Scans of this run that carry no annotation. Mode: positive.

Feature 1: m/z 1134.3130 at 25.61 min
267.0133: 111
268.9742: 128
270.9912: 63
281.0729: 194
282.0889: 179
283.0855: 274
284.1515: 104
285.1322: 96
327.0580: 74
328.0500: 73
341.0920: 139
342.0756: 133
343.0398: 276
344.0184: 133
344.9852: 117
355.0820: 486
356.0766: 512
357.0798: 893
358.0860: 442
359.1167: 339
360.1232: 83
361.0631: 102
429.2065: 323
430.1115: 485
431.1204: 1000
432.1274: 632
433.1073: 501
434.1162: 160
435.1443: 63
503.1995: 63
504.1626: 107
505.1182: 252
506.1574: 161
507.2016: 183
1116.2822: 101
1117.2535: 200

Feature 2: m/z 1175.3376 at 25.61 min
281.0075: 155
281.9057: 221
325.0421: 210
415.1305: 165
415.9684: 190
489.2048: 210
591.5818: 240
837.2504: 281
845.9187: 130
938.2350: 324
986.6414: 212
1013.0748: 270
1021.6551: 221
1060.0396: 243
1066.9916: 173
1088.0212: 139
1123.8809: 197
1127.7032: 220
1130.9255: 235
1133.9266: 132
1136.6444: 265
1141.6392: 340
1142.8478: 151
1143.8386: 162
1146.6957: 1000
1148.8679: 433
1150.8425: 423
1155.8042: 183
1157.0464: 626
1158.1393: 766
1159.1555: 399
1160.6238: 190
1162.7865: 796
1163.8177: 189
1166.5054: 179
1168.7699: 304

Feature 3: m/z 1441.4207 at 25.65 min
324.9013: 112
341.0379: 466
341.9284: 115
355.0031: 1000
356.1066: 406
357.0840: 261
371.0562: 666
372.1175: 191
429.0973: 680
430.1117: 374
431.1021: 257
445.1123: 692
446.2119: 341
447.1185: 206
503.1426: 113
505.2131: 131
519.2377: 152
520.1990: 120
593.3516: 116
847.5065: 186
849.5597: 173
853.4478: 167
864.6366: 154
865.5184: 198
866.2522: 101
867.6935: 176
878.5676: 146
1219.8677: 127
1265.8927: 216
1335.2821: 170
1352.1257: 120
1353.4384: 112
1354.0461: 542
1368.7471: 113
1423.1367: 106
1423.9359: 175

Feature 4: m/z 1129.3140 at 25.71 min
147.0650: 125
149.0451: 816
167.0556: 104
207.0345: 116
221.0845: 1000
222.0857: 234
223.0827: 151
225.0431: 829
226.0434: 165
227.0385: 89
239.0952: 361
266.9999: 91
281.0515: 738
282.0522: 224
283.0494: 202
285.0094: 468
286.0107: 97
287.0069: 108
299.0615: 567
300.0614: 154
301.0606: 121
341.0176: 589
342.0183: 171
343.0190: 139
344.9742: 101
355.0705: 883
356.0717: 355
357.0664: 215
359.0293: 499
360.0270: 225
361.0251: 162
400.9846: 221
415.0390: 184
416.0388: 93
417.0356: 88
429.0839: 98

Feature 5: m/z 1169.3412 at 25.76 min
441.1118: 172
463.5433: 129
624.3843: 296
835.8387: 179
868.8734: 120
901.0718: 125
942.7897: 167
944.1312: 123
955.8908: 280
987.1579: 124
988.7551: 124
1053.8872: 146
1071.4705: 198
1112.5894: 124
1114.1204: 1000
1115.0037: 697
1116.6499: 197
1118.4001: 126
1122.7965: 124
1124.8643: 179
1127.7488: 185
1128.7986: 141
1129.9417: 231
1134.3132: 257
1140.7429: 125
1143.7671: 240
1152.0543: 302
1153.1218: 372
1153.9009: 126
1156.0463: 194
1156.8098: 140
1159.5601: 143
1162.4315: 275
1163.6473: 270
1164.6680: 305
1167.6283: 227

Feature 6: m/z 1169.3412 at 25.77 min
595.5486: 270
605.6912: 223
763.6873: 304
797.3864: 193
891.7950: 265
930.9632: 222
958.5167: 278
1037.1357: 244
1063.8177: 305
1084.5363: 317
1097.4010: 232
1107.0667: 189
1109.5253: 552
1111.1166: 280
1113.8939: 1000
1114.8993: 213
1117.7975: 186
1118.7181: 197
1122.8602: 670
1126.8320: 319
1128.5057: 238
1131.8544: 186
1133.0601: 267
1139.6698: 246
1141.6675: 235
1145.3818: 362
1147.6171: 262
1148.5331: 212
1150.7445: 591
1151.8776: 432
1152.8336: 293
1154.7070: 379
1156.6229: 288
1159.5122: 436
1160.9276: 354
1161.7836: 216

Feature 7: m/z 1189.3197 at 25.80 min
249.1438: 45
265.0745: 61
267.0155: 135
268.0481: 44
269.0439: 63
281.0281: 413
282.1050: 141
282.8911: 101
284.9959: 70
299.1057: 70
300.9712: 38
325.0483: 138
326.9543: 56
340.9550: 351
341.9692: 136
343.1273: 63
355.0474: 804
356.0634: 299
357.0105: 272
359.0737: 54
361.1314: 50
369.3130: 52
415.1592: 81
416.1445: 48
429.0380: 1000
430.0746: 357
431.0748: 361
503.0940: 289
504.1087: 234
505.1892: 254
1102.1084: 43
1141.7640: 60
1142.5851: 43
1158.5850: 39
1171.9231: 86
1173.3618: 70

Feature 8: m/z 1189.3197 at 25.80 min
149.0454: 764
221.0839: 752
225.0432: 791
281.0514: 1000
285.0090: 497
285.0481: 305
299.0614: 807
341.0168: 685
342.0143: 506
355.0665: 812
359.0278: 918
422.5088: 290
465.7159: 285
649.6715: 341
823.2213: 263

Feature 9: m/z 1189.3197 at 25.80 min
249.0473: 34
265.0507: 94
267.0735: 136
281.0724: 637
282.0675: 103
285.0675: 40
299.0713: 111
325.0003: 185
326.0134: 41
326.9333: 61
341.0609: 484
341.9819: 187
355.0847: 733
356.0887: 245
359.0719: 114
360.0815: 42
369.1845: 55
415.1203: 84
416.0740: 53
429.0790: 1000
430.0640: 648
503.0963: 475
504.1028: 317
594.2531: 32
1158.8220: 41
1160.7924: 45
1171.4399: 38
1174.7482: 131

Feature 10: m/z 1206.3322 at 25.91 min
266.9897: 123
269.0501: 84
281.0529: 527
282.0854: 246
283.0981: 260
284.1449: 101
299.0586: 120
300.1715: 78
325.0277: 161
326.0739: 91
326.9942: 137
341.0761: 340
342.0707: 202
343.1032: 269
344.1307: 86
355.0853: 646
356.0825: 525
357.1138: 616
358.0811: 172
359.1590: 199
361.0316: 81
415.1645: 80
429.1283: 862
430.1469: 767
431.1184: 1000
432.2013: 390
433.2414: 180
503.1804: 356
504.1870: 386
505.1741: 643
506.2320: 254
507.1379: 156
1173.0887: 78
1188.0999: 125
1188.9115: 101
1189.5544: 326

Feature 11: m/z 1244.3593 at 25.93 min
1186.9442: 413
1189.9341: 672
1190.7775: 344
1191.9197: 589
1192.9172: 763
1202.4316: 1000
1207.6104: 534
1222.7268: 370
1226.8557: 275
1236.7136: 457
1237.8981: 279
1240.6049: 269
1242.6279: 132

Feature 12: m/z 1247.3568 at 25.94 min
846.9969: 402
961.7534: 153
1162.2700: 200
1188.0159: 349
1189.0339: 663
1190.5577: 737
1191.9813: 432
1193.0626: 861
1205.7667: 462
1210.5266: 526
1211.6178: 1000
1212.6360: 715
1213.8456: 181
1216.0055: 365
1218.7748: 286
1220.5072: 499
1222.7090: 442
1225.7462: 235
1226.4467: 385
1229.2708: 607
1232.7832: 649
1233.6926: 176
1235.5778: 148
1238.7665: 349
1241.7926: 507

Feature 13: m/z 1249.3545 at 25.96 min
281.0705: 225
326.7630: 275
355.1913: 343
356.1710: 296
429.2182: 524
550.2272: 170
675.7872: 265
788.4396: 200
792.8517: 172
822.9709: 201
879.2674: 374
890.8747: 364
1010.1701: 169
1087.0264: 287
1096.8577: 209
1119.4047: 415
1161.0127: 257
1175.4495: 165
1188.8845: 251
1189.8324: 523
1190.9337: 185
1197.6284: 302
1200.9012: 189
1204.6550: 628
1206.6971: 161
1209.1145: 401
1209.8503: 254
1213.4927: 254
1216.0463: 308
1219.5367: 219
1226.6431: 291
1231.9869: 1000
1234.7832: 221
1235.5515: 161
1243.5382: 383
1244.7013: 442

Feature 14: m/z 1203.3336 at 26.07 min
249.0727: 37
251.0745: 33
264.9814: 59
267.0834: 73
281.0532: 417
282.0347: 110
285.1079: 40
299.0603: 101
325.0381: 77
327.0800: 87
341.0969: 356
342.0062: 124
355.1121: 726
356.0799: 275
358.8726: 99
369.1867: 77
415.1500: 71
416.0897: 72
429.1116: 1000
430.1149: 594
503.1469: 448
504.2014: 334
577.9940: 38
1161.6682: 41
1185.6793: 102
1186.5219: 98

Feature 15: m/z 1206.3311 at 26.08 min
265.1858: 64
267.0462: 99
281.1355: 219
282.1637: 115
283.1749: 244
299.1710: 146
313.0388: 71
325.1480: 94
327.1563: 89
341.1223: 111
342.1238: 146
343.1598: 120
355.1119: 526
356.1303: 355
357.1722: 469
358.0797: 192
359.1672: 241
416.1694: 90
429.1185: 598
430.1993: 704
431.1496: 1000
432.1916: 292
433.1959: 139
503.3062: 285
504.1679: 159
505.1682: 442
506.2297: 199
507.0202: 79
1118.1718: 74
1143.0790: 59
1159.6055: 74
1167.2927: 68
1175.4231: 117
1188.3635: 191
1189.5063: 198
1192.1564: 75

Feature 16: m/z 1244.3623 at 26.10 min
689.4123: 168
703.6906: 199
710.6620: 156
781.5428: 162
907.1841: 147
963.2210: 147
990.8652: 146
1056.8805: 208
1102.7681: 218
1113.1202: 218
1127.9430: 147
1171.2335: 343
1173.4747: 437
1190.6604: 175
1191.8717: 315
1199.9374: 192
1201.9745: 151
1202.6099: 197
1203.6702: 180
1205.7008: 306
1206.6815: 518
1209.2950: 373
1212.7677: 324
1214.9747: 452
1215.7178: 226
1218.8835: 382
1227.0227: 1000
1227.9674: 764
1228.8591: 159
1231.0186: 441
1231.7374: 291
1233.7394: 233
1235.6815: 568
1236.5609: 489
1237.6272: 161
1241.5540: 255

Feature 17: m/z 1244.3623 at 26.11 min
605.2209: 130
645.7122: 139
663.6087: 211
679.5316: 146
787.8008: 153
881.1824: 298
887.8825: 114
910.0319: 313
912.9654: 223
964.1370: 176
967.7202: 123
986.6955: 163
987.4662: 137
1111.9934: 293
1142.7219: 136
1145.0320: 123
1159.7908: 134
1186.8688: 348
1189.8152: 140
1190.7510: 406
1194.9985: 183
1196.7902: 164
1197.6168: 240
1202.5548: 186
1208.0140: 370
1214.2419: 164
1216.0509: 346
1217.6381: 123
1226.1866: 1000
1227.1337: 846
1228.0637: 121
1233.7318: 182
1234.6139: 175
1235.5494: 163
1236.8907: 259
1238.4998: 208

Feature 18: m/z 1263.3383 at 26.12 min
265.0356: 63
266.9813: 50
268.1316: 41
281.0883: 512
282.1227: 237
283.0845: 166
285.1146: 79
299.0855: 130
301.1018: 41
325.0069: 113
326.2740: 93
327.0179: 97
341.0806: 399
342.0583: 173
343.0786: 206
355.0499: 1000
356.0223: 381
357.1047: 312
358.9781: 114
415.1535: 83
417.2870: 44
429.1170: 867
430.1716: 349
431.1638: 407
503.2271: 420
504.2166: 327
505.2187: 212
577.1443: 67
788.6996: 45
1176.8983: 45
1205.7891: 42
1207.1801: 57
1233.9628: 72
1245.5182: 50
1246.2274: 98
1249.8322: 156

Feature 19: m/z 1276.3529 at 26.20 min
147.0652: 137
149.0452: 812
150.0456: 77
167.0556: 169
168.1191: 89
207.0309: 140
221.0847: 1000
222.0852: 96
225.0435: 702
239.0953: 260
266.9998: 212
281.0518: 835
282.0506: 216
285.0101: 438
286.0089: 112
299.0623: 531
300.0623: 190
313.7980: 74
324.9916: 113
341.0189: 526
342.0183: 150
344.9800: 200
355.0716: 647
356.0703: 205
359.0293: 568
360.0283: 185
400.9837: 224
415.0370: 136
416.0364: 74
437.7526: 73
465.7341: 72
834.0702: 71
1088.4468: 72
1145.6826: 81
1179.7260: 83
1226.0519: 71

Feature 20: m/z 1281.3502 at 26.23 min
266.9079: 112
281.0308: 339
282.0590: 221
283.0124: 310
284.1014: 116
285.2031: 69
300.1293: 78
325.0654: 147
326.0837: 101
327.0094: 207
328.0453: 116
341.0354: 211
342.0583: 208
343.0209: 189
344.0546: 106
355.0874: 1000
356.1060: 660
357.0721: 805
358.1073: 353
359.1288: 239
415.1831: 75
417.1044: 77
429.1274: 497
430.1046: 616
431.1215: 765
432.0703: 432
433.1288: 164
503.2637: 244
504.1590: 371
505.1259: 454
506.0845: 229
507.1805: 163
1248.4287: 116
1262.5959: 99
1263.5426: 129
1264.3217: 283

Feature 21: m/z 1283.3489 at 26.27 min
281.1947: 277
283.1144: 300
284.1946: 139
285.1784: 159
342.0898: 269
343.1306: 261
344.0125: 261
355.1547: 487
356.1658: 437
357.1780: 1000
358.2340: 663
359.2053: 427
371.2540: 134
429.1816: 382
430.1706: 342
431.1408: 798
432.2225: 760
433.1387: 454
434.2482: 280
504.1814: 238
505.1984: 412
506.2200: 430
507.1851: 305
508.3589: 157
579.5932: 188
1249.8402: 194
1265.1278: 161
1266.2103: 420

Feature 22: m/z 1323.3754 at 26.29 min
340.9701: 423
355.2089: 264
430.1598: 274
504.1996: 324
571.3531: 167
696.2072: 175
779.8507: 205
874.7835: 220
978.0398: 229
1042.8024: 174
1054.8083: 514
1155.7190: 195
1164.5688: 226
1233.6427: 227
1234.9015: 280
1237.7263: 341
1257.5367: 349
1261.7175: 158
1263.4777: 525
1264.7915: 284
1272.6534: 201
1273.7506: 537
1275.7117: 534
1279.2223: 257
1280.1814: 465
1283.6620: 454
1290.7355: 177
1293.8531: 574
1294.5076: 299
1295.4010: 180
1296.9431: 236
1298.7074: 639
1303.3992: 200
1308.6691: 611
1313.3130: 1000
1314.0588: 353

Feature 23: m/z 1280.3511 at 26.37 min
266.9351: 106
280.9899: 426
282.0826: 168
283.0714: 408
325.1141: 248
325.9552: 143
327.0741: 129
341.0545: 296
342.0847: 159
343.0383: 190
345.0177: 153
355.1982: 882
356.1126: 456
357.0933: 481
358.0375: 118
359.1125: 270
361.0314: 116
415.2808: 77
417.0494: 86
429.0547: 820
430.0507: 1000
431.1132: 579
432.1012: 321
503.1111: 434
504.0552: 424
505.0612: 519
506.2630: 97
507.1564: 111
578.4064: 90
580.2275: 70
1192.0088: 76
1240.5540: 76
1247.7711: 119
1252.7358: 99
1262.3677: 71
1263.3555: 513

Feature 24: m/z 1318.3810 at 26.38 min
357.2887: 421
371.1675: 293
499.7051: 212
861.5684: 228
888.9997: 393
903.3769: 230
947.7798: 364
1036.0210: 848
1190.1127: 194
1201.7112: 466
1234.7955: 472
1260.2250: 571
1260.9912: 367
1263.0802: 259
1264.6655: 614
1265.3923: 368
1267.6243: 336
1268.4423: 261
1275.6973: 285
1276.8312: 623
1277.6005: 648
1280.3877: 150
1282.6385: 598
1284.2904: 197
1290.5162: 216
1291.5482: 432
1296.8624: 1000
1299.5385: 938
1301.6199: 331
1302.3610: 731
1303.3411: 650
1307.2728: 266
1308.6167: 583
1309.8229: 533
1310.5209: 601
1313.6896: 162

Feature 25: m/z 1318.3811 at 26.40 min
549.5081: 154
609.5137: 224
673.3987: 160
697.3814: 155
806.4810: 200
847.5493: 211
1063.0239: 159
1108.0767: 172
1150.0181: 141
1151.2869: 177
1175.0216: 198
1260.4421: 466
1261.3402: 192
1263.5043: 324
1264.7273: 232
1266.6829: 132
1267.7322: 281
1268.4244: 154
1272.5908: 136
1274.3136: 376
1276.6163: 143
1279.4259: 230
1280.6685: 222
1282.5974: 171
1283.6735: 376
1284.2996: 152
1288.4406: 188
1289.4332: 168
1294.8889: 210
1297.4825: 240
1298.3602: 187
1300.9885: 1000
1302.3479: 273
1306.6720: 317
1308.5320: 135
1310.9541: 197

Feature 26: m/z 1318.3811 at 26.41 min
525.5452: 219
599.1044: 186
635.7139: 175
657.8306: 202
667.9400: 325
836.9250: 266
871.7555: 256
905.9800: 265
976.8666: 375
1006.8008: 283
1017.0204: 184
1061.8903: 246
1081.8057: 282
1092.7874: 200
1112.9490: 287
1170.4664: 177
1186.0266: 282
1247.0527: 235
1257.8989: 687
1258.6299: 1000
1263.3188: 458
1266.6508: 444
1267.6133: 397
1268.2633: 560
1278.6576: 323
1280.7695: 385
1281.9945: 475
1282.8988: 189
1284.6304: 245
1294.2938: 270
1300.2102: 663
1302.4492: 300
1304.8300: 173
1305.6772: 303
1306.4620: 267
1311.5574: 328

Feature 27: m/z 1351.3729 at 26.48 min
113.0492: 69
147.0646: 94
149.0448: 760
155.9290: 68
167.0550: 106
207.0319: 179
209.0117: 125
221.0843: 841
222.0850: 136
225.0429: 831
239.0951: 290
266.9986: 284
281.0516: 1000
282.0513: 189
283.0285: 86
285.0099: 473
286.0100: 84
299.0620: 691
300.0617: 172
326.9663: 148
341.0181: 601
342.0181: 156
344.9765: 240
355.0704: 554
356.0709: 239
359.0284: 651
359.8919: 76
360.0300: 141
400.9855: 170
415.0372: 194
416.0348: 81
418.9905: 69
429.0854: 92
475.8711: 68
586.0094: 70
771.1271: 74

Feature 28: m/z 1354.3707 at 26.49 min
147.0656: 224
149.0450: 1000
151.0414: 146
167.0559: 143
207.0322: 192
209.0128: 150
221.0843: 954
222.0848: 268
223.0805: 159
225.0432: 864
226.0435: 209
227.0392: 213
239.0952: 346
266.9990: 200
281.0510: 830
282.0523: 307
283.0483: 240
285.0096: 504
286.0098: 259
287.0074: 187
299.0622: 641
300.0616: 278
301.0596: 262
341.0179: 569
342.0182: 267
343.0173: 280
344.9768: 117
345.9745: 147
355.0702: 444
356.0699: 285
357.0671: 345
359.0290: 485
360.0302: 255
361.0269: 286
400.9847: 151
415.0356: 179

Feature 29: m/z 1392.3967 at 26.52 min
838.7402: 213
945.5249: 306
1329.5718: 452
1341.7604: 304
1350.1101: 215
1351.4009: 274
1353.6033: 1000
1359.3762: 95
1360.6085: 441
1366.7815: 187
1369.6958: 242
1372.3409: 173
1380.6941: 233
1383.4539: 369
1384.4861: 131

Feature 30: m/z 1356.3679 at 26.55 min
281.1288: 201
282.1158: 100
283.0967: 192
284.2015: 68
299.0784: 105
324.9803: 148
326.0415: 73
326.9614: 225
328.1010: 95
329.0417: 130
341.0189: 330
342.0591: 209
343.1167: 331
344.1293: 189
345.2448: 79
355.0477: 560
356.1981: 670
357.1449: 957
358.1094: 481
359.1541: 318
360.0765: 119
371.1977: 93
417.1530: 88
429.1653: 744
430.1272: 709
431.1203: 1000
432.1005: 619
433.1740: 422
434.1960: 72
503.1360: 276
504.2186: 252
505.2304: 433
506.2127: 237
507.1895: 209
1338.3711: 166
1339.4725: 202

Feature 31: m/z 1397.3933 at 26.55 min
342.0106: 209
370.4500: 393
429.3020: 196
739.4305: 241
814.8717: 153
822.4802: 252
849.6963: 341
939.1190: 445
1144.9750: 214
1149.9984: 460
1161.0103: 135
1279.1692: 288
1295.7212: 251
1309.3447: 1000
1322.2998: 538
1332.6421: 229
1335.8251: 244
1337.0527: 421
1338.0813: 284
1343.5979: 450
1352.6737: 512
1355.2318: 117
1356.3823: 188
1359.4786: 222
1362.5708: 706
1366.4823: 324
1369.4125: 362
1372.4283: 559
1373.5149: 432
1374.3053: 702
1377.4122: 492
1378.7860: 382
1380.4305: 296
1381.9038: 478
1382.7072: 916
1383.6365: 193

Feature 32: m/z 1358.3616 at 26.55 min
341.0146: 467
342.0764: 350
343.1436: 505
355.1684: 558
356.1161: 1000
357.1674: 954
358.1539: 754
359.1847: 504
430.2311: 706
431.2347: 932
432.1799: 921
433.1318: 941
505.2642: 574
507.1426: 489

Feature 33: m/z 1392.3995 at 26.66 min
419.0737: 152
456.1406: 247
641.4432: 262
824.0303: 156
847.8057: 114
890.3446: 274
955.1716: 279
959.8667: 127
974.7701: 208
995.0468: 157
1033.1669: 142
1219.2010: 442
1221.3473: 300
1261.8489: 273
1272.0975: 164
1316.3562: 205
1325.7803: 682
1328.0912: 209
1329.2258: 113
1333.4596: 680
1343.4677: 388
1345.9379: 349
1347.5281: 191
1348.6201: 222
1352.5814: 125
1366.6469: 241
1367.3579: 258
1369.7156: 148
1372.4974: 196
1375.3556: 1000
1376.2634: 297
1377.5675: 282
1378.5266: 211
1380.6146: 191
1382.9694: 500
1384.7061: 591

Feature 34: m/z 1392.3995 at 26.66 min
614.3215: 174
1067.2695: 203
1073.2957: 283
1103.0247: 292
1103.9492: 127
1119.0431: 132
1137.2703: 347
1230.3018: 361
1248.2178: 190
1304.4487: 136
1308.1044: 113
1326.2207: 158
1327.5350: 743
1328.8063: 154
1331.9984: 144
1335.7128: 110
1336.7642: 437
1337.6373: 119
1338.6949: 252
1339.6891: 113
1348.6531: 497
1350.0398: 135
1351.4358: 166
1353.6218: 204
1355.6296: 205
1357.0278: 292
1358.1501: 202
1360.4072: 188
1362.5424: 173
1364.7303: 258
1366.6157: 235
1368.3920: 152
1371.5417: 374
1374.1086: 687
1375.1279: 1000
1380.5221: 117

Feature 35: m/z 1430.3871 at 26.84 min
96.8655: 556
149.0450: 1000
192.1406: 506
225.0413: 611
344.4119: 565
387.3228: 636
423.1046: 599
490.0873: 643
742.2748: 678
1022.0287: 624

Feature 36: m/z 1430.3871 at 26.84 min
325.1420: 150
325.9624: 113
327.0016: 142
328.2542: 99
329.0869: 72
341.1530: 201
342.0790: 319
343.0989: 392
344.1187: 125
345.0736: 106
355.1357: 580
356.2510: 468
357.1855: 473
358.1154: 251
359.1520: 244
360.0817: 128
371.2426: 89
416.1082: 73
418.2470: 59
429.2254: 470
430.2063: 757
431.1255: 1000
432.0953: 509
433.1628: 253
503.1456: 261
504.1348: 445
505.2248: 520
506.2211: 274
507.1409: 176
577.8384: 80
580.2535: 60
1368.7268: 62
1395.7826: 74
1396.7046: 82
1411.4382: 63
1412.4105: 137

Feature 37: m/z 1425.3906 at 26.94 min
324.9901: 258
326.0634: 66
327.0312: 127
328.0805: 44
341.0345: 528
342.0981: 132
343.0780: 137
345.0411: 77
355.1013: 854
356.1581: 366
357.2068: 157
359.1133: 88
360.1481: 35
369.2658: 91
415.1370: 106
416.1801: 84
417.1074: 82
428.0530: 31
429.1217: 1000
430.1855: 384
431.2372: 346
503.1512: 556
504.1775: 246
505.1863: 223
577.2219: 85
578.3907: 38
579.2234: 49
1366.4551: 41
1393.4962: 36
1408.3531: 136
1409.4443: 81

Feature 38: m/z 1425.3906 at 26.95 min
324.9251: 63
325.9583: 81
326.9681: 97
341.0717: 336
342.1374: 203
355.1394: 821
356.1412: 270
359.1550: 83
369.1975: 78
415.1486: 71
429.0980: 1000
430.1920: 511
503.2436: 508
504.1442: 269
577.2255: 103
651.5248: 40
1265.5393: 33
1351.3976: 34
1365.7192: 34
1373.4413: 42
1379.6896: 59
1389.5809: 44
1392.0811: 52
1407.3927: 88
1408.3225: 78

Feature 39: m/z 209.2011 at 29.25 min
139.1500: 53
149.0078: 1000
167.0112: 588
190.0707: 43
191.0602: 987

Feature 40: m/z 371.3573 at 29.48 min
135.0928: 365
136.1069: 291
147.1310: 333
148.1040: 275
149.1334: 345
150.1486: 234
161.1422: 349
162.1405: 402
163.1500: 249
175.1429: 214
176.1635: 346
189.1998: 314
190.2260: 371
202.1448: 213
203.1808: 312
204.1995: 443
205.2204: 246
206.2090: 216
215.1959: 234
217.2133: 221
219.2110: 228
220.2246: 318
230.1754: 305
234.2721: 420
243.2853: 342
244.2264: 1000
245.2283: 407
248.3048: 255
257.2567: 221
258.2503: 617
260.2516: 553
261.1928: 326
274.3121: 469
288.2735: 559
289.3388: 238
314.3042: 216

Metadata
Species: Homo sapiens
Acquired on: LTQ Orbitrap Velos
Time: 24 h
Method: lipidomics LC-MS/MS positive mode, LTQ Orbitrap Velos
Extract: chloroform/methanol lipid phase (MPLEx)
Treatment: Ebola virus infection
Material: hepatocarcinoma cell line cells
Title: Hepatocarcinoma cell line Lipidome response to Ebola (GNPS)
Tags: omics, lipidomics, Ebola
